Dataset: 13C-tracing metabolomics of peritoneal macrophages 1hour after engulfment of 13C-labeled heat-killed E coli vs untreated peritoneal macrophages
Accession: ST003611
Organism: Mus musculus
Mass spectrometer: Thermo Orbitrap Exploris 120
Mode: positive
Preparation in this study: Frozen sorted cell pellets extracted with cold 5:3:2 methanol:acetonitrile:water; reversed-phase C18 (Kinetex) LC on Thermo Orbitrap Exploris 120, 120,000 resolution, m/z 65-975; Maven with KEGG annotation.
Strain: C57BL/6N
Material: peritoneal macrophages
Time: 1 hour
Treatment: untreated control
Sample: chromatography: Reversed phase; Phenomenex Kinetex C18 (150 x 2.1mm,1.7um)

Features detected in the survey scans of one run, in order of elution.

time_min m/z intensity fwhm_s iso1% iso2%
1.85 95.044 1.1e5 11 - -
1.85 283.188 1.0e5 5 - -
1.85 334.186 9.8e4 2 - -
1.85 198.149 8.9e4 1 - -
1.85 293.136 8.4e4 7 - -
1.85 325.162 8.1e4 8 - -
1.85 265.141 6.1e4 5 - -
1.85 216.159 5.2e4 1 - -
1.85 285.204 5.0e4 2 - -
1.86 94.045 8.8e5 15 - -
1.86 239.162 3.4e5 2 13 -
1.86 188.201 3.1e5 2 - -
1.86 229.141 2.1e5 2 - -
1.86 445.277 1.8e5 2 29 -
1.86 111.969 9.9e4 14 - -
1.86 405.285 9.4e4 2 - -
1.86 223.130 8.1e4 2 - -
1.86 227.164 6.2e4 7 - -
1.86 299.149 5.2e4 2 - -
1.86 157.086 5.1e4 5 - -
1.86 246.243 1.0e6 1 14 -
1.86 88.509 2.3e5 14 - -
1.86 291.196 1.7e5 2 - -
1.86 119.014 1.5e5 17 - -
1.86 309.206 1.3e5 2 - -
1.86 365.193 1.3e5 12 - -
1.86 187.133 1.1e5 3 - -
1.86 202.217 1.0e5 1 - -
1.86 310.162 1.0e5 6 - -
1.86 337.162 8.5e4 6 - -
1.86 423.295 8.0e4 2 - -
1.86 343.173 6.8e4 4 - -
1.86 207.099 6.3e4 4 - -
1.86 221.115 6.2e4 2 - -
1.86 399.199 6.0e4 6 - -
1.87 199.169 7.1e5 2 14 -
1.87 345.227 5.2e5 3 17 -
1.87 90.008 2.0e5 2 - -
1.87 383.204 1.6e5 8 - -
1.87 167.055 1.4e5 2 - -
1.87 251.125 1.0e5 4 - -
1.87 94.547 7.0e4 12 - -
1.87 190.071 6.9e4 1 - -
1.87 383.168 6.2e4 6 - -
1.87 139.963 5.2e4 7 - -
1.87 524.371 1.2e6 6 29 6
1.87 99.013 1.6e5 14 - -
1.87 279.120 1.2e5 2 - -
1.87 149.045 1.0e5 2 - -
1.87 178.991 8.2e4 19 - -
1.87 279.157 7.8e4 6 - -
1.87 274.165 6.6e4 2 - -
1.87 307.151 5.8e4 8 - -
1.87 165.091 5.2e4 4 - -
1.87 379.173 5.1e4 6 - -
1.87 471.246 5.0e4 2 - -
1.88 90.526 1.2e6 3 - -
1.88 141.959 8.4e5 75 - -
1.88 309.227 3.0e5 2 - -
1.88 524.299 2.7e5 6 30 -
1.88 143.107 8.1e4 10 - -
1.88 422.743 7.6e4 8 - -
1.88 167.999 7.4e4 11 - -
1.88 221.190 6.9e4 2 - -
1.88 387.199 6.8e4 5 - -
1.88 235.133 6.3e4 1 - -
1.88 376.202 6.1e4 1 - -
1.88 309.167 5.8e4 5 - -
1.88 201.112 5.7e4 5 - -
1.88 172.006 5.6e4 6 - -
1.88 99.014 6.1e5 17 - -
1.88 131.974 3.9e5 18 - -
1.88 331.209 3.6e5 2 - -
1.88 526.314 3.0e5 13 - -
1.88 122.547 3.0e5 11 - -
1.88 115.964 2.0e5 22 - -
1.88 140.068 1.1e5 7 - -
1.88 181.988 1.0e5 15 - -
1.88 478.293 8.9e4 2 - -
1.88 285.066 8.1e4 1 - -
1.88 245.047 6.5e4 1 - -
1.88 243.196 6.4e4 7 - -
1.88 278.610 5.7e4 3 - -
1.88 163.133 5.3e5 2 - -
1.88 107.071 1.0e5 2 - -
1.88 361.222 1.0e5 33 - -
1.88 627.535 1.0e5 14 - -
1.88 315.264 8.0e4 1 - -
1.88 385.754 6.9e4 4 - -
1.88 378.735 6.2e4 2 - -
1.88 369.188 5.6e4 7 - -
1.88 257.137 5.0e4 3 - -
1.88 255.195 5.0e4 5 - -
1.88 140.962 4.9e4 6 - -
1.89 110.522 1.1e6 16 - -
1.89 546.354 1.2e5 5 44 -
1.89 331.248 1.2e5 2 - -
1.89 180.990 1.1e5 12 - -
1.89 167.107 1.0e5 10 - -
1.89 454.293 6.2e4 3 - -
